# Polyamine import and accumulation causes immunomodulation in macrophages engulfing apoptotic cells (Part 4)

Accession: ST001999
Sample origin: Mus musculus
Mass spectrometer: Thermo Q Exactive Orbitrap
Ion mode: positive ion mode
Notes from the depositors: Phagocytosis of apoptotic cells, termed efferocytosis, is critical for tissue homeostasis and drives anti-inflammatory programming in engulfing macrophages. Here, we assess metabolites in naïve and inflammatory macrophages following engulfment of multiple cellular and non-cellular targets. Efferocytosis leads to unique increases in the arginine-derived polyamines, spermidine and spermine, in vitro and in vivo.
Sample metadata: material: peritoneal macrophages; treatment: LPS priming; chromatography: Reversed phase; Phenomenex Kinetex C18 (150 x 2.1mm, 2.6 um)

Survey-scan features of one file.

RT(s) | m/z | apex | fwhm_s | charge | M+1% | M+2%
95 | 81.521 | 1.0e6 | 2 | - | - | -
95 | 128.118 | 4.3e4 | 6 | - | - | -
95 | 188.128 | 3.9e4 | 8 | - | - | -
95 | 173.128 | 3.8e4 | 3 | - | - | -
95 | 90.977 | 9.5e4 | 25 | - | - | -
95 | 142.061 | 4.3e4 | 4 | - | - | -
95 | 201.972 | 3.6e4 | 2 | - | - | -
96 | 152.947 | 5.7e4 | 21 | - | - | -
96 | 139.098 | 3.9e4 | 4 | - | - | -
96 | 154.086 | 5.5e4 | 28 | - | - | -
96 | 101.097 | 4.1e4 | 5 | - | - | -
97 | 337.061 | 1.6e5 | 26 | - | - | -
97 | 108.056 | 7.9e4 | 64 | - | - | -
97 | 120.024 | 6.5e4 | 3 | - | - | -
97 | 359.043 | 4.5e4 | 3 | - | - | -
97 | 224.128 | 6.5e5 | 11 | 1 | 13 | -
97 | 373.015 | 5.9e4 | 7 | - | - | -
97 | 74.024 | 4.9e4 | 3 | - | - | -
97 | 187.107 | 3.8e4 | 3 | - | - | -
97 | 200.991 | 3.7e4 | 3 | - | - | -
98 | 129.054 | 5.4e4 | 3 | - | - | -
98 | 317.084 | 3.4e4 | 3 | - | - | -
98 | 370.023 | 8.4e4 | 28 | - | - | -
99 | 428.036 | 5.1e4 | 3 | - | - | -
99 | 224.988 | 4.3e4 | 4 | - | - | -
99 | 184.961 | 4.0e4 | 2 | - | - | -
99 | 139.050 | 5.0e4 | 3 | - | - | -
99 | 127.544 | 3.6e4 | 2 | - | - | -
99 | 388.046 | 7.8e4 | 28 | - | - | -
100 | 199.987 | 1.0e6 | 51 | - | - | -
100 | 371.019 | 7.7e5 | 31 | 1 | 14 | -
100 | 186.956 | 6.1e5 | 48 | - | - | -
100 | 86.097 | 5.3e5 | 8 | - | - | -
100 | 227.982 | 1.7e5 | 19 | - | - | -
100 | 140.962 | 1.0e5 | 10 | - | - | -
100 | 393.001 | 1.0e5 | 11 | - | - | -
100 | 158.972 | 9.6e4 | 10 | - | - | -
100 | 354.011 | 9.5e4 | 33 | - | - | -
100 | 369.024 | 8.3e4 | 28 | - | - | -
100 | 204.966 | 8.0e4 | 43 | - | - | -
100 | 190.993 | 6.4e4 | 14 | - | - | -
100 | 190.978 | 5.1e4 | 2 | - | - | -
100 | 195.138 | 4.9e4 | 3 | - | - | -
100 | 356.009 | 4.4e4 | 4 | - | - | -
100 | 113.024 | 4.1e4 | 2 | - | - | -
100 | 200.972 | 4.6e5 | 60 | - | - | -
100 | 98.014 | 3.7e5 | 14 | - | - | -
100 | 75.045 | 3.2e5 | 9 | - | - | -
100 | 112.967 | 1.9e5 | 14 | - | - | -
100 | 144.077 | 1.8e5 | 28 | - | - | -
100 | 126.066 | 1.3e5 | 22 | - | - | -
100 | 100.014 | 1.1e5 | 7 | - | - | -
100 | 99.014 | 1.1e5 | 6 | - | - | -
100 | 163.965 | 9.0e4 | 9 | - | - | -
100 | 104.046 | 4.6e4 | 7 | - | - | -
100 | 275.888 | 3.6e4 | 2 | - | - | -
100 | 125.071 | 5.8e5 | 15 | - | - | -
100 | 108.518 | 3.0e5 | 8 | - | - | -
100 | 161.969 | 2.8e5 | 7 | - | - | -
100 | 89.072 | 2.3e5 | 3 | - | - | -
100 | 180.138 | 1.8e5 | 1 | - | - | -
100 | 210.112 | 1.7e5 | 1 | - | - | -
100 | 116.972 | 1.4e5 | 8 | - | - | -
100 | 129.055 | 5.5e4 | 4 | - | - | -
100 | 83.086 | 5.3e4 | 5 | - | - | -
100 | 139.098 | 5.2e4 | 2 | - | - | -
100 | 155.994 | 5.0e4 | 4 | - | - | -
100 | 76.042 | 4.9e4 | 6 | - | - | -
100 | 114.972 | 4.7e4 | 8 | - | - | -
100 | 167.977 | 4.6e4 | 3 | - | - | -
100 | 101.012 | 4.5e4 | 3 | - | - | -
101 | 156.138 | 3.5e5 | 2 | - | - | -
101 | 109.516 | 1.3e5 | 6 | - | - | -
101 | 220.118 | 6.6e4 | 2 | - | - | -
101 | 247.166 | 5.9e5 | 1 | - | - | -
101 | 165.113 | 2.4e5 | 2 | - | - | -
101 | 222.112 | 2.1e5 | 8 | - | - | -
101 | 143.959 | 2.1e5 | 9 | - | - | -
101 | 206.138 | 1.4e5 | 2 | - | - | -
101 | 196.154 | 9.1e4 | 3 | - | - | -
101 | 148.087 | 8.5e4 | 5 | - | - | -
101 | 253.010 | 8.3e4 | 4 | - | - | -
101 | 172.985 | 8.1e4 | 8 | - | - | -
101 | 119.957 | 6.7e4 | 6 | - | - | -
101 | 167.093 | 5.6e4 | 2 | - | - | -
102 | 100.510 | 6.8e5 | 9 | - | - | -
102 | 208.133 | 5.8e5 | 1 | - | - | -
102 | 117.960 | 5.0e5 | 10 | - | - | -
102 | 133.975 | 3.7e5 | 7 | - | - | -
102 | 166.097 | 3.0e5 | 3 | - | - | -
102 | 276.026 | 1.9e5 | 5 | - | - | -
102 | 252.972 | 1.4e5 | 5 | - | - | -
102 | 152.082 | 1.3e5 | 19 | - | - | -
102 | 135.970 | 1.3e5 | 9 | - | - | -
102 | 122.097 | 1.3e5 | 5 | - | - | -
102 | 150.103 | 8.0e4 | 4 | - | - | -
102 | 145.954 | 7.7e4 | 9 | - | - | -
102 | 138.102 | 7.5e4 | 4 | - | - | -
102 | 79.000 | 6.2e4 | 3 | - | - | -
102 | 254.968 | 6.0e4 | 3 | - | - | -
102 | 118.968 | 5.6e4 | 5 | - | - | -
102 | 130.977 | 5.4e4 | 8 | - | - | -
102 | 166.086 | 5.4e4 | 2 | - | - | -
102 | 710.077 | 4.5e5 | 1 | - | - | -
102 | 236.128 | 1.8e5 | 2 | - | - | -
102 | 230.139 | 1.4e5 | 2 | - | - | -
102 | 138.980 | 5.4e4 | 3 | - | - | -
102 | 195.122 | 1.0e6 | 2 | 1 | 8 | 5
102 | 240.180 | 5.4e5 | 2 | - | - | -
102 | 217.104 | 1.6e5 | 2 | - | - | -
102 | 232.980 | 8.7e4 | 2 | - | - | -
103 | 153.138 | 1.4e6 | 2 | 1 | 8 | -
103 | 256.175 | 1.3e6 | 1 | - | - | -
103 | 298.185 | 4.4e5 | 1 | - | - | -
103 | 123.092 | 3.6e5 | 3 | - | - | -
103 | 140.996 | 3.5e5 | 15 | - | - | -
103 | 235.000 | 3.1e5 | 5 | - | - | -
103 | 340.464 | 2.0e5 | 2 | 3 | 39 | -
103 | 176.952 | 1.6e5 | 16 | - | - | -
103 | 175.012 | 1.1e5 | 8 | - | - | -
103 | 101.509 | 1.0e5 | 6 | - | - | -
103 | 205.097 | 8.0e5 | 2 | - | - | -
103 | 188.070 | 4.3e5 | 1 | - | - | -
103 | 126.972 | 2.4e5 | 54 | - | - | -
103 | 184.122 | 1.7e5 | 1 | - | - | -
103 | 144.138 | 1.6e5 | 2 | - | - | -
103 | 130.065 | 1.3e5 | 3 | - | - | -
103 | 222.148 | 9.7e4 | 1 | - | - | -
103 | 197.992 | 8.6e4 | 11 | - | - | -
103 | 136.087 | 8.3e4 | 7 | - | - | -
103 | 108.081 | 6.9e4 | 6 | - | - | -
103 | 151.086 | 5.9e4 | 4 | - | - | -
103 | 283.174 | 8.5e5 | 1 | - | - | -
103 | 328.232 | 6.2e5 | 1 | - | - | -
103 | 314.180 | 3.1e5 | 1 | - | - | -
103 | 342.211 | 2.6e5 | 1 | - | - | -
103 | 136.112 | 2.5e5 | 2 | - | - | -
103 | 231.170 | 2.1e5 | 2 | - | - | -
103 | 116.018 | 1.3e5 | 7 | - | - | -
103 | 146.117 | 1.2e5 | 1 | - | - | -
104 | 150.128 | 2.8e5 | 3 | - | - | -
104 | 142.991 | 1.3e5 | 12 | - | - | -
104 | 125.972 | 9.0e4 | 6 | - | - | -
104 | 388.253 | 1.3e6 | 2 | - | - | -
104 | 135.102 | 8.4e5 | 2 | - | - | -
104 | 358.206 | 3.7e5 | 1 | - | - | -
104 | 180.159 | 2.6e5 | 59 | - | - | -
104 | 227.175 | 1.9e5 | 2 | - | - | -
104 | 122.071 | 1.8e5 | 73 | - | - | -
104 | 137.107 | 9.4e4 | 3 | - | - | -
104 | 178.949 | 7.8e4 | 8 | - | - | -
104 | 232.154 | 7.4e4 | 2 | - | - | -
104 | 119.086 | 5.9e4 | 45 | - | - | -
104 | 158.096 | 1.4e6 | 2 | - | - | -
104 | 432.279 | 5.5e5 | 1 | - | - | -
104 | 648.509 | 5.5e5 | 1 | 3 | 60 | -
104 | 112.520 | 4.6e5 | 4 | - | - | -
104 | 778.008 | 4.6e5 | 1 | - | - | -
104 | 174.112 | 3.2e5 | 66 | - | - | -
104 | 778.209 | 3.2e5 | 1 | - | - | -
104 | 648.342 | 3.1e5 | 1 | 3 | 146 | -
104 | 777.808 | 3.0e5 | 1 | - | - | -
104 | 245.185 | 2.6e5 | 2 | - | - | -
104 | 144.081 | 1.3e5 | 3 | - | - | -
104 | 240.144 | 1.3e5 | 2 | - | - | -
104 | 268.175 | 1.1e5 | 2 | - | - | -
104 | 223.117 | 9.3e4 | 2 | - | - | -
104 | 177.112 | 7.8e4 | 2 | - | - | -
105 | 204.123 | 6.9e5 | 2 | - | - | -
105 | 476.305 | 3.5e5 | 1 | - | - | -
105 | 160.133 | 2.7e5 | 1 | - | - | -
105 | 156.102 | 2.2e5 | 3 | - | - | -
105 | 177.087 | 6.5e4 | 3 | - | - | -
105 | 115.076 | 2.6e5 | 69 | - | - | -
105 | 520.332 | 1.8e5 | 1 | - | - | -
105 | 137.071 | 6.6e4 | 39 | - | - | -
106 | 115.095 | 2.1e5 | 7 | - | - | -
106 | 112.518 | 1.9e5 | 3 | - | - | -
106 | 80.949 | 1.3e5 | 9 | - | - | -
106 | 118.032 | 8.1e4 | 12 | - | - | -
106 | 210.110 | 9.1e5 | 2 | - | - | -
106 | 123.081 | 8.1e5 | 3 | - | - | -
106 | 142.123 | 7.0e5 | 2 | - | - | -
106 | 158.117 | 5.7e5 | 2 | - | - | -
106 | 215.978 | 4.2e5 | 3 | - | - | -
106 | 217.143 | 3.2e5 | 2 | - | - | -
106 | 153.091 | 3.0e5 | 9 | - | - | -
106 | 239.125 | 2.7e5 | 2 | - | - | -
106 | 215.125 | 2.6e5 | 2 | - | - | -
106 | 125.096 | 2.5e5 | 6 | - | - | -
106 | 181.122 | 2.5e5 | 3 | - | - | -
106 | 238.201 | 2.5e5 | 2 | - | - | -
106 | 193.143 | 2.3e5 | 2 | - | - | -
106 | 141.091 | 2.3e5 | 22 | - | - | -
106 | 199.132 | 1.9e5 | 4 | - | - | -
106 | 203.175 | 1.5e5 | 1 | - | - | -
106 | 184.485 | 1.4e5 | 10 | - | - | -
106 | 149.023 | 1.4e5 | 5 | - | - | -
106 | 95.086 | 1.1e5 | 7 | - | - | -
106 | 149.082 | 1.1e5 | 75 | - | - | -
106 | 233.185 | 1.2e6 | 2 | - | - | -
106 | 124.112 | 2.4e5 | 2 | - | - | -
106 | 125.530 | 2.2e5 | 9 | - | - | -
106 | 262.201 | 1.8e5 | 2 | - | - | -
106 | 176.143 | 1.6e5 | 4 | - | - | -
106 | 183.101 | 1.5e5 | 4 | - | - | -
106 | 97.065 | 1.5e5 | 10 | - | - | -
106 | 140.951 | 1.4e5 | 11 | - | - | -
106 | 85.067 | 9.2e4 | 2 | - | - | -
106 | 140.021 | 8.9e4 | 5 | - | - | -
107 | 212.164 | 2.6e5 | 4 | - | - | -
107 | 385.219 | 2.2e5 | 2 | - | - | -
107 | 113.096 | 1.7e5 | 5 | - | - | -
107 | 125.060 | 1.3e5 | 11 | - | - | -
107 | 85.066 | 1.1e5 | 4 | - | - | -
107 | 363.237 | 4.5e5 | 3 | - | - | -
107 | 380.263 | 1.9e5 | 2 | - | - | -
107 | 408.294 | 1.2e5 | 2 | - | - | -
108 | 195.993 | 1.3e6 | 13 | - | - | -
108 | 111.519 | 7.0e5 | 12 | - | - | -
108 | 113.108 | 6.0e5 | 7 | - | - | -
108 | 153.993 | 6.0e5 | 11 | - | - | -
108 | 114.017 | 4.7e5 | 9 | - | - | -
108 | 180.044 | 2.1e5 | 7 | - | - | -
108 | 345.226 | 1.7e5 | 2 | - | - | -
108 | 245.138 | 1.6e5 | 2 | - | - | -
108 | 234.169 | 1.5e5 | 74 | - | - | -
108 | 149.117 | 1.4e5 | 3 | - | - | -
108 | 73.066 | 1.3e5 | 5 | - | - | -
108 | 303.883 | 1.3e5 | 7 | - | - | -
108 | 210.148 | 1.2e5 | 2 | - | - | -
108 | 227.127 | 1.1e5 | 10 | - | - | -
108 | 246.169 | 1.1e5 | 9 | - | - | -
108 | 170.469 | 1.1e5 | 5 | - | - | -
108 | 202.509 | 1.1e5 | 7 | - | - | -
108 | 306.190 | 1.1e5 | 2 | - | - | -
108 | 159.986 | 1.0e5 | 6 | - | - | -
108 | 326.936 | 9.1e4 | 6 | - | - | -
108 | 304.211 | 8.4e4 | 2 | - | - | -
108 | 108.081 | 7.3e4 | 5 | - | - | -
108 | 178.949 | 7.2e4 | 2 | - | - | -
108 | 90.092 | 9.9e5 | 9 | - | - | -
108 | 167.998 | 9.2e5 | 11 | - | - | -
108 | 198.127 | 7.6e5 | 2 | - | - | -
108 | 240.180 | 6.3e5 | 3 | - | - | -
108 | 116.107 | 6.0e5 | 7 | - | - | -
108 | 181.988 | 4.3e5 | 17 | - | - | -
108 | 174.957 | 4.0e5 | 15 | - | - | -
108 | 178.990 | 3.8e5 | 12 | - | - | -
108 | 183.010 | 3.7e5 | 10 | - | - | -
108 | 258.169 | 3.5e5 | 4 | - | - | -
108 | 208.039 | 2.8e5 | 10 | - | - | -
108 | 116.524 | 2.6e5 | 9 | - | - | -
108 | 160.983 | 2.5e5 | 8 | - | - | -
108 | 166.991 | 2.4e5 | 8 | - | - | -
108 | 182.022 | 2.0e5 | 9 | - | - | -
108 | 230.139 | 1.8e5 | 4 | - | - | -
108 | 260.185 | 1.7e5 | 6 | - | - | -
108 | 184.133 | 1.6e5 | 2 | - | - | -
108 | 288.180 | 1.5e5 | 5 | - | - | -
108 | 143.107 | 1.4e5 | 9 | - | - | -
108 | 98.962 | 1.3e5 | 12 | - | - | -
108 | 98.097 | 1.3e5 | 67 | - | - | -
108 | 213.112 | 9.5e4 | 12 | - | - | -
108 | 232.154 | 9.2e4 | 3 | - | - | -
108 | 143.070 | 8.4e4 | 10 | - | - | -
108 | 151.075 | 8.0e4 | 12 | - | - | -
108 | 163.098 | 7.6e4 | 5 | - | - | -
108 | 150.102 | 7.1e4 | 5 | - | - | -
108 | 241.143 | 7.0e4 | 7 | - | - | -
108 | 109.102 | 1.4e6 | 2 | 1 | 9 | -
108 | 155.106 | 1.3e6 | 2 | 1 | 9 | -
108 | 194.115 | 1.3e6 | 2 | - | - | -
108 | 102.092 | 9.2e5 | 8 | - | - | -
108 | 173.117 | 6.2e5 | 2 | - | - | -
108 | 265.211 | 5.6e5 | 2 | - | - | -
108 | 186.149 | 5.4e5 | 2 | - | - | -
108 | 165.983 | 3.1e5 | 11 | - | - | -
108 | 137.096 | 2.6e5 | 3 | - | - | -
108 | 120.026 | 2.4e5 | 5 | - | - | -
108 | 100.113 | 2.2e5 | 64 | - | - | -
108 | 143.154 | 1.8e5 | 11 | - | - | -
108 | 268.211 | 1.7e5 | 1 | - | - | -
108 | 119.014 | 1.5e5 | 10 | - | - | -
108 | 275.232 | 1.5e5 | 3 | - | - | -
108 | 143.981 | 1.4e5 | 13 | - | - | -
108 | 342.014 | 1.3e5 | 9 | - | - | -
108 | 168.998 | 1.1e5 | 9 | - | - | -
108 | 116.018 | 1.1e5 | 5 | - | - | -
108 | 141.958 | 9.2e4 | 9 | - | - | -
108 | 295.994 | 8.8e4 | 6 | - | - | -
108 | 202.143 | 8.2e4 | 2 | - | - | -
108 | 188.957 | 7.9e4 | 5 | - | - | -
108 | 185.983 | 7.8e4 | 7 | - | - | -
108 | 79.022 | 7.5e4 | 2 | - | - | -
108 | 216.007 | 6.9e4 | 3 | - | - | -
109 | 128.107 | 4.1e5 | 6 | - | - | -
109 | 123.049 | 1.9e5 | 10 | - | - | -
109 | 119.086 | 1.8e5 | 2 | - | - | -
109 | 169.133 | 1.1e5 | 2 | - | - | -
109 | 99.081 | 1.1e5 | 9 | - | - | -
109 | 96.045 | 9.6e4 | 6 | - | - | -
109 | 184.017 | 7.4e4 | 6 | - | - | -
109 | 139.123 | 2.9e5 | 12 | - | - | -
109 | 110.522 | 2.7e5 | 11 | - | - | -
109 | 91.009 | 1.3e5 | 7 | - | - | -
109 | 207.501 | 9.4e4 | 4 | - | - | -
109 | 212.143 | 1.3e6 | 3 | 1 | 16 | 6
109 | 91.505 | 7.4e5 | 10 | - | - | -
109 | 218.211 | 4.3e5 | 2 | - | - | -
109 | 251.185 | 4.3e5 | 2 | - | - | -
109 | 302.304 | 4.1e5 | 4 | - | - | -
109 | 182.190 | 3.6e5 | 2 | - | - | -
109 | 273.166 | 2.0e5 | 2 | - | - | -
109 | 109.076 | 1.9e5 | 13 | - | - | -
109 | 136.531 | 1.8e5 | 10 | - | - | -
109 | 188.978 | 1.8e5 | 14 | - | - | -
109 | 296.243 | 1.6e5 | 2 | - | - | -
109 | 169.086 | 1.5e5 | 11 | - | - | -
109 | 196.993 | 1.4e5 | 11 | - | - | -
109 | 316.211 | 1.4e5 | 5 | - | - | -
109 | 69.994 | 1.3e5 | 11 | - | - | -
109 | 216.123 | 1.3e5 | 3 | - | - | -
109 | 193.504 | 1.3e5 | 8 | - | - | -
109 | 290.195 | 1.1e5 | 7 | - | - | -
109 | 308.206 | 9.8e4 | 4 | - | - | -
109 | 138.066 | 8.4e4 | 7 | - | - | -
109 | 156.138 | 7.0e4 | 2 | - | - | -
109 | 213.141 | 5.9e5 | 3 | 1 | 14 | -
109 | 115.075 | 1.6e5 | 3 | - | - | -
109 | 353.116 | 1.4e5 | 3 | - | - | -
109 | 318.227 | 1.2e5 | 11 | - | - | -
110 | 291.227 | 1.8e5 | 2 | - | - | -
110 | 137.132 | 9.1e4 | 3 | - | - | -
110 | 332.206 | 7.4e4 | 9 | - | - | -
110 | 132.035 | 1.2e6 | 8 | - | - | -
110 | 226.012 | 1.1e6 | 8 | 1 | 9 | 40
110 | 181.014 | 1.1e6 | 9 | 1 | 6 | -
110 | 141.138 | 9.1e5 | 12 | - | - | -
110 | 112.520 | 8.2e5 | 8 | - | - | -
110 | 198.017 | 7.9e5 | 9 | - | - | -
110 | 125.082 | 7.7e5 | 19 | - | - | -
110 | 215.983 | 6.8e5 | 9 | - | - | -
110 | 130.522 | 6.1e5 | 10 | - | - | -
110 | 133.530 | 6.1e5 | 8 | - | - | -
110 | 115.123 | 5.6e5 | 11 | - | - | -
110 | 216.159 | 4.4e5 | 2 | - | - | -
110 | 198.148 | 4.3e5 | 2 | - | - | -
110 | 217.979 | 3.8e5 | 10 | - | - | -
110 | 200.012 | 3.0e5 | 9 | - | - | -
110 | 418.327 | 3.0e5 | 2 | - | - | -
110 | 110.023 | 2.6e5 | 6 | - | - | -
110 | 102.128 | 2.5e5 | 9 | - | - | -
110 | 207.017 | 2.1e5 | 8 | - | - | -
110 | 84.067 | 2.1e5 | 2 | - | - | -
110 | 153.054 | 2.1e5 | 4 | - | - | -
110 | 89.009 | 2.0e5 | 6 | - | - | -
110 | 214.012 | 1.8e5 | 11 | - | - | -
110 | 261.217 | 1.7e5 | 3 | - | - | -
110 | 237.019 | 1.6e5 | 9 | - | - | -
110 | 294.190 | 1.6e5 | 4 | - | - | -
110 | 125.090 | 1.4e5 | 17 | - | - | -
110 | 195.019 | 1.3e5 | 9 | - | - | -
110 | 352.232 | 1.2e5 | 3 | - | - | -
110 | 139.086 | 1.2e5 | 18 | - | - | -
110 | 137.037 | 1.2e5 | 8 | - | - | -
110 | 136.087 | 9.8e4 | 7 | - | - | -
110 | 209.013 | 9.0e4 | 5 | - | - | -
110 | 104.035 | 8.8e4 | 8 | - | - | -
110 | 360.237 | 8.5e4 | 3 | - | - | -
110 | 140.082 | 8.4e4 | 4 | - | - | -
110 | 151.086 | 8.1e4 | 7 | - | - | -
110 | 151.097 | 8.0e4 | 2 | - | - | -
110 | 137.107 | 8.0e4 | 5 | - | - | -
110 | 131.022 | 7.9e4 | 5 | - | - | -
110 | 334.221 | 7.8e4 | 3 | - | - | -
110 | 115.050 | 7.6e4 | 4 | - | - | -
110 | 157.133 | 7.5e4 | 2 | - | - | -
110 | 264.180 | 7.2e4 | 2 | - | - | -
110 | 402.357 | 7.2e4 | 3 | - | - | -
110 | 151.111 | 6.7e4 | 5 | - | - | -
110 | 286.200 | 6.6e4 | 3 | - | - | -
110 | 314.195 | 6.1e4 | 2 | - | - | -
110 | 140.070 | 6.1e4 | 2 | - | - | -
110 | 133.033 | 3.9e5 | 4 | - | - | -
110 | 341.242 | 3.8e5 | 2 | - | - | -
110 | 69.046 | 3.6e5 | 30 | - | - | -
110 | 102.067 | 2.5e5 | 13 | - | - | -
110 | 293.999 | 2.2e5 | 13 | - | - | -
110 | 111.017 | 1.9e5 | 7 | - | - | -
110 | 169.170 | 1.2e5 | 10 | - | - | -
110 | 219.975 | 1.1e5 | 8 | - | - | -
110 | 135.066 | 9.7e4 | 6 | - | - | -
110 | 276.216 | 6.8e4 | 4 | - | - | -
110 | 364.232 | 6.5e4 | 2 | - | - | -
110 | 109.065 | 6.4e4 | 4 | - | - | -
111 | 110.072 | 3.7e5 | 16 | - | - | -
111 | 219.137 | 1.6e5 | 2 | - | - | -
111 | 113.519 | 1.4e5 | 11 | - | - | -
111 | 118.028 | 9.5e4 | 5 | - | - | -
